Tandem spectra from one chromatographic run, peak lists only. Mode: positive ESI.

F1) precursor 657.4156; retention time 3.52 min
m/z          Abund
-------------------------
105.0299     141
109.0613     759
119.0474     220
121.0623     204
133.0658     201
145.0669     181
147.0473     384
149.0631     999
150.0663     183
171.0875     210
173.0648     168
184.0451     499
197.1058     269
215.1196     384
225.1049     206
253.1129     153
293.1698     142
404.1887     178
427.2581     225
458.1637     240
509.2576     176
515.3691     387
537.2471     177
555.2585     252
565.2404     179
581.2379     199
594.1659     221
595.1700     303
597.2673     279
597.3968     140
599.2516     454
600.2533     160
615.2869     190
623.2474     192
627.2460     182
655.2779     483

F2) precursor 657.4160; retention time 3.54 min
m/z          Abund
-------------------------
105.0283     138
109.0613     693
119.0481     138
147.0478     322
149.0626     999
150.0661     159
157.0696     139
159.0847     139
169.0719     197
171.0888     171
179.0760     136
184.0450     655
197.1042     169
215.1200     328
225.1050     242
281.1717     147
293.1750     142
427.2562     203
515.3665     154
516.1698     144
553.2402     153
555.2589     200
581.2372     204
582.2388     126
583.2527     145
587.2307     128
594.1683     237
595.1645     247
597.2604     154
599.2496     290
605.2382     134
623.2506     295
625.2658     243
639.2790     249
640.2903     177
655.2814     304

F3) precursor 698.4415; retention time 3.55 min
m/z          Abund
-------------------------
86.0518      33
124.9610     24
184.0451     999
185.0498     57
275.1697     21
281.1100     34
489.1827     22
513.3514     58
549.2072     28
551.2228     24
559.3975     52
580.2715     28
585.2100     46
586.2175     36
587.2170     21
594.1693     101
595.1700     79
596.1620     32
603.2205     92
604.2261     70
607.2516     32
617.2273     21
621.2337     34
622.2377     35
635.2475     653
636.1856     21
636.2503     428
637.2554     119
638.2598     22
663.2441     162
664.2516     110
665.2522     27
667.2748     22
669.2628     30
698.4365     32

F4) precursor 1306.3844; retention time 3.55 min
m/z          Abund
-------------------------
184.0449     158
576.1642     288
577.1658     164
578.1694     132
579.1686     65
593.1651     999
594.1685     625
595.1697     251
596.1712     60
607.1836     76
609.1957     131
610.1977     69
611.1812     252
612.1835     109
613.1751     68
621.1594     386
622.1705     154
623.1612     103
624.1725     46
632.2135     48
634.1933     54
635.1801     447
636.1807     216
637.1812     183
639.1731     50
641.2693     79
653.1908     856
654.1910     408
655.1940     208
656.2003     66
671.2017     444
672.2009     232
673.2006     84
673.2888     132
674.2906     78
674.4341     44

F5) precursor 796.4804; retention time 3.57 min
m/z          Abund
-------------------------
137.0248     53
184.0452     999
185.0494     40
231.1506     20
249.1650     38
277.1615     210
278.1642     31
295.1738     37
351.2044     62
359.2465     27
635.4313     138
636.4354     65
637.4379     23
653.4400     44
654.4467     28
796.4810     101

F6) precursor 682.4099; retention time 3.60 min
m/z          Abund
-------------------------
81.0233      103
91.0103      87
95.0414      106
117.0329     63
119.0458     105
121.0630     66
131.0497     96
147.0833     119
184.0448     859
185.0487     81
208.1413     73
257.1562     333
281.1073     65
297.1411     79
306.1348     76
311.1675     64
328.2475     66
507.1656     79
535.1599     113
536.1620     63
541.3873     999
542.3920     313
552.1649     123
553.1637     90
556.1880     74
570.1719     87
575.2098     67
577.2428     64
580.2712     134
581.2725     77
594.2469     63
603.2219     116
621.2334     129
635.2484     129
653.2665     112
667.2778     84

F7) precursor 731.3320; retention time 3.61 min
m/z          Abund
-------------------------
184.0450     241
502.1935     40
515.2039     108
516.2110     124
517.2160     62
533.2148     67
534.2171     40
547.2312     93
548.2389     126
549.2446     44
565.2391     75
566.2483     43
575.2292     203
576.2322     85
577.2378     31
579.2592     127
580.2657     357
581.2698     146
603.2227     77
604.2288     47
607.2557     156
608.2563     70
611.2827     30
617.2396     33
635.2501     999
636.2557     440
637.2565     112
639.2801     50
649.2681     34
653.2594     33
667.2773     324
668.2811     161
669.2797     45
699.3035     115
700.3060     57
731.3320     58

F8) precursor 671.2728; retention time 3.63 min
m/z          Abund
-------------------------
109.0617     73
184.0456     295
444.1486     85
476.1740     125
482.2263     198
483.2303     75
509.2143     156
510.2187     133
537.2145     65
539.2222     70
541.2424     131
549.1730     82
551.2236     76
552.2332     75
563.2253     180
569.2372     471
570.2416     245
577.2446     79
579.2224     94
595.2525     93
597.2340     196
598.2384     93
605.2395     194
606.2419     76
612.2571     136
613.2634     74
615.2455     70
621.2316     120
622.2437     65
637.2645     207
638.2698     102
639.2566     66
641.2573     73
653.2582     68
669.2900     70
671.2731     999

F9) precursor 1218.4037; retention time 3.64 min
m/z          Abund
-------------------------
184.0473     57
506.1961     26
532.1699     274
533.1751     277
534.1732     107
535.1794     44
549.1752     999
550.1769     553
551.1780     254
552.1786     83
565.2110     84
566.2140     47
567.1868     121
568.1912     70
569.1857     51
587.2309     42
590.2032     50
591.1862     320
592.1899     190
593.1943     92
594.1932     34
607.2550     47
608.1944     34
609.1973     531
609.2667     89
610.2009     242
610.2714     48
611.1973     92
611.2609     27
612.2031     41
613.2236     26
623.2869     43
624.2909     43
627.2067     171
628.2130     121
629.2205     45

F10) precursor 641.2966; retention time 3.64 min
m/z          Abund
-------------------------
463.2074     43
477.2211     39
491.2380     22
505.2530     22
506.2628     40
523.2666     26
537.2441     21
545.2512     101
546.2562     56
547.2677     361
548.2704     144
549.2480     241
550.2542     445
551.2584     170
552.2583     34
563.2627     91
564.2698     112
565.2710     39
577.2787     35
578.2823     21
579.2950     194
580.2990     83
581.2980     22
591.2592     259
592.2632     109
593.2609     29
597.2693     38
605.2757     376
606.2786     163
607.2714     39
623.2867     999
624.2902     419
625.2913     101
639.2832     30

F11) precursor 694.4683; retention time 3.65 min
m/z          Abund
-------------------------
81.0240      38
97.0574      43
109.0603     79
121.0641     54
123.0817     46
135.0823     42
147.0846     42
184.0449     999
185.0498     77
211.1829     61
213.1061     38
237.2034     56
355.2751     37
515.3671     154
521.4527     794
522.4577     323
523.4509     71
543.3136     42
593.1599     97
594.1644     62
595.2520     44
621.1726     55
627.2700     68
633.2386     50
635.2475     60
636.2547     45
637.3813     53
653.2606     191
655.2874     39
659.2918     44
667.2789     42
668.2903     100
691.3001     58
691.4169     110
692.4026     47
694.4754     129

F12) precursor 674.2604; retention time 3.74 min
m/z          Abund
-------------------------
184.0451     70
513.1729     76
514.1758     32
557.2371     52
558.2399     22
595.2545     60
600.2206     47
601.2255     28
615.2452     999
616.2480     547
617.2445     322
618.2468     82
629.2597     37
671.2892     33
674.2597     22

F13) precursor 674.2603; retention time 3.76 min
m/z          Abund
-------------------------
184.0448     122
513.1738     99
514.1760     41
540.2711     108
541.2709     49
555.2196     26
557.2373     61
558.2431     27
563.2632     26
572.2252     39
587.2496     110
588.2544     84
589.2465     79
590.2489     30
595.2534     72
596.2563     36
597.2632     30
600.2206     56
601.2247     32
607.2535     26
611.2866     49
612.2874     28
615.2450     999
616.2485     544
617.2460     289
618.2476     64
628.2527     70
629.2603     331
630.2634     147
631.2679     41
639.2838     138
640.2879     75
641.2816     25
671.3063     558
672.3106     293
674.2621     30

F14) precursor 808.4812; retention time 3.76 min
m/z          Abund
-------------------------
137.0250     70
184.0451     999
185.0491     73
231.1501     29
249.1637     79
277.1611     378
278.1650     85
295.1743     74
311.2445     22
320.2064     26
351.2027     62
383.2317     22
627.4653     23
635.4310     229
636.4334     99
637.4351     21
667.4603     178
668.4612     95
669.4643     23
806.5745     22
808.4737     56

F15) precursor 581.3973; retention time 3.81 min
m/z          Abund
-------------------------
109.0609     999
119.0475     278
121.0632     205
131.0491     192
133.0652     245
135.0443     187
143.0518     278
145.0674     360
147.0468     349
149.0626     228
157.0697     363
159.0496     206
159.0852     180
169.0716     186
171.0865     252
173.1026     246
183.0886     235
185.1048     258
195.0910     207
197.1057     343
199.1211     190
207.0906     225
209.1071     401
211.1220     195
215.1166     210
221.1091     224
223.1239     221
233.1106     163
247.1273     157
251.1549     208
277.1756     171
411.2582     161
478.2310     186
537.2458     168
579.2573     162
581.3986     309

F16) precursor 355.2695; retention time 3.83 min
m/z          Abund
-------------------------
81.0253      49
119.0233     37
123.0427     102
147.0860     67
159.0862     50
181.0560     43
191.0415     41
193.0586     39
209.0511     74
223.0692     65
265.0866     46
353.1428     55
353.1882     47
355.2705     999

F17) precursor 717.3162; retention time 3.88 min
m/z          Abund
-------------------------
184.0452     99
194.9763     36
495.2301     30
509.2510     31
523.2345     38
537.2462     77
538.2521     55
539.2300     36
565.2414     71
566.2433     38
567.2240     59
579.2608     33
581.2396     565
582.2441     250
583.2486     69
595.2556     35
596.2620     459
597.2684     433
598.2754     170
599.2755     41
609.2580     31
611.2861     30
623.2567     52
624.2542     67
625.2545     52
640.2546     68
641.2604     187
642.2675     83
651.2834     37
655.2810     71
656.2816     51
683.2758     464
684.2780     221
685.2900     100
715.3010     999
717.3122     178

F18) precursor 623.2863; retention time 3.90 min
m/z          Abund
-------------------------
331.9407     19
393.9610     28
413.9676     19
455.9817     29
475.9883     35
477.9825     54
479.2391     19
491.2364     18
518.2252     20
531.2366     17
532.2424     16
533.2525     61
534.2565     31
535.2405     20
536.2394     27
537.2455     31
538.2551     28
540.0033     132
549.2459     15
550.2551     133
551.2601     52
552.2683     74
553.2766     22
558.0137     49
563.2625     89
564.2670     33
565.2766     61
566.2525     23
566.2792     20
591.2605     141
592.2617     53
593.2680     27
605.2765     146
606.2795     69
607.2733     16
623.2870     999

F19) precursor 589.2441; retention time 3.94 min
m/z          Abund
-------------------------
431.1800     21
447.2113     48
459.2122     73
460.2198     116
461.2271     91
473.2283     23
487.2448     23
492.2469     42
505.2196     111
519.2361     27
533.2521     999
534.2556     93
561.2492     26
564.2360     61
565.2797     66
575.2642     24

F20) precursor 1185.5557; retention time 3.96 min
m/z          Abund
-------------------------
587.2285     99
588.2307     39
589.2347     30
593.2748     999
594.2778     460
595.2822     168
596.2844     28

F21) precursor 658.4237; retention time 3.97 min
m/z          Abund
-------------------------
107.0453     176
109.0614     999
119.0469     257
121.0633     207
131.0493     179
133.0648     251
135.0453     220
137.0616     233
143.0515     190
145.0673     300
147.0472     277
149.0632     509
155.0737     250
157.0690     391
159.0487     240
159.0853     296
161.0648     210
171.0868     281
173.0660     160
173.1019     194
183.0890     222
185.1045     227
195.0904     271
197.1053     262
209.1070     292
211.0867     193
211.1235     191
213.1030     172
215.1179     216
221.1091     191
223.1243     223
235.1248     168
237.1401     171
251.1584     269
261.1452     181
263.1614     164

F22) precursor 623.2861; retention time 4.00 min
m/z          Abund
-------------------------
393.9572     47
415.9673     48
475.9885     57
476.2360     53
477.9832     100
485.2304     75
486.2035     61
502.2278     64
503.2370     91
504.2191     50
515.2391     106
516.2420     78
531.2362     350
532.2393     125
535.2312     56
540.0028     204
546.2207     57
547.2339     57
549.2462     381
550.2491     148
558.0132     98
559.2321     317
560.2348     197
561.2407     109
563.2859     395
564.2848     131
565.2487     42
588.2316     87
591.2570     499
592.2615     227
593.2451     71
606.2463     90
607.2478     63
620.2585     522
621.2664     449
623.2860     999

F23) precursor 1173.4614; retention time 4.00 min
m/z          Abund
-------------------------
587.2274     999
588.2307     316
589.2305     72
593.2723     370
594.2789     34

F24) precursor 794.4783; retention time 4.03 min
m/z          Abund
-------------------------
86.0517      33
146.9481     226
184.0452     999
185.0490     50
194.9783     25
311.2418     25
433.1641     24
589.4241     57
590.4286     21
611.4050     340
612.4099     149
613.4105     28
735.4057     100
736.4061     58
776.5312     27
791.4785     22
794.4805     117

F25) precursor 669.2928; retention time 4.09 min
m/z          Abund
-------------------------
475.2097     123
476.2073     60
493.1805     136
519.2294     75
525.2442     76
535.2326     115
549.2451     101
550.2532     118
551.2652     115
552.2341     90
563.2300     265
564.2327     179
567.2673     71
567.2907     69
577.2419     99
579.2559     69
580.2344     148
581.2385     95
582.2814     234
583.2808     93
595.2523     356
596.2556     148
597.2344     176
598.2391     67
609.2672     262
610.2718     157
611.2698     76
622.2766     251
623.2737     99
635.2534     116
637.2641     154
638.2709     133
639.2486     160
641.2948     97
667.3154     62
669.2930     999

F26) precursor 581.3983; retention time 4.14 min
m/z          Abund
-------------------------
119.0475     566
121.0634     481
131.0504     306
133.0656     377
143.0510     383
145.0670     484
151.0430     348
157.0696     838
159.0855     415
165.0600     703
169.0703     435
171.0870     505
173.1025     545
183.0880     732
185.1039     339
189.1002     280
195.0903     333
197.1061     437
199.1210     346
203.1171     317
207.0922     400
207.1114     356
209.1068     627
221.1284     835
223.1242     384
235.1255     431
247.1277     343
248.1354     300
249.1418     408
261.1427     283
263.1603     438
273.1445     313
489.3316     999
490.3354     384
578.2817     619
581.3976     823

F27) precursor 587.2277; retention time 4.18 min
m/z          Abund
-------------------------
440.1948     6
441.2023     7
454.2149     10
455.2182     74
456.2208     39
457.2310     12
469.1953     7
481.1987     34
482.2030     59
483.2109     163
484.2175     94
485.2221     26
486.2045     8
487.2063     11
496.1820     17
497.1900     13
499.2059     30
500.2148     37
501.2221     22
509.1993     9
510.1960     8
511.2096     184
512.2136     78
513.1923     19
513.2155     16
514.2289     11
515.2370     10
527.2037     146
528.2099     62
529.2125     13
541.2199     6
543.2360     142
544.2419     60
545.2469     14
559.2281     9
587.2281     999

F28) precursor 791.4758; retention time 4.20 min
m/z          Abund
-------------------------
86.0499      10
121.0624     12
124.9620     9
146.9491     21
184.0453     415
185.0147     9
185.0509     12
305.1920     23
467.2607     17
489.2415     243
490.2444     72
491.2491     14
543.2903     146
544.2944     34
591.4395     9
613.4212     50
629.4227     12
737.4178     13
791.4749     999

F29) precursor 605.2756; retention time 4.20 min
m/z          Abund
-------------------------
447.2108     36
459.2121     33
460.2193     84
461.2264     97
462.2318     31
473.2276     26
487.2445     24
492.2466     23
505.2198     47
519.2371     31
547.2682     999
548.2714     327
549.2746     44
575.2645     62
576.2668     21
578.2512     42
579.2940     47

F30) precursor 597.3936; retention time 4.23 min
m/z          Abund
-------------------------
105.0277     170
107.0450     154
119.0465     126
145.0677     213
147.0501     251
151.0410     151
157.0701     251
159.0861     214
165.0609     521
173.1039     251
181.0710     137
181.0968     139
183.0894     169
199.1197     135
203.1168     252
207.1096     212
209.1089     211
221.1291     377
222.1159     136
222.1320     134
225.1035     125
233.1062     124
235.1256     176
285.1665     267
286.1685     162
287.1821     155
289.1401     125
301.1747     124
312.1931     336
313.1978     469
423.2809     124
447.2883     203
505.3244     248
594.2789     158
595.3834     159
597.3921     999

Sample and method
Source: Pseudo-nitzschia multistriata
MS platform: impact HD
Sample: material: cells (endometabolome)
Data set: Pseudo-nitzschia multistriata
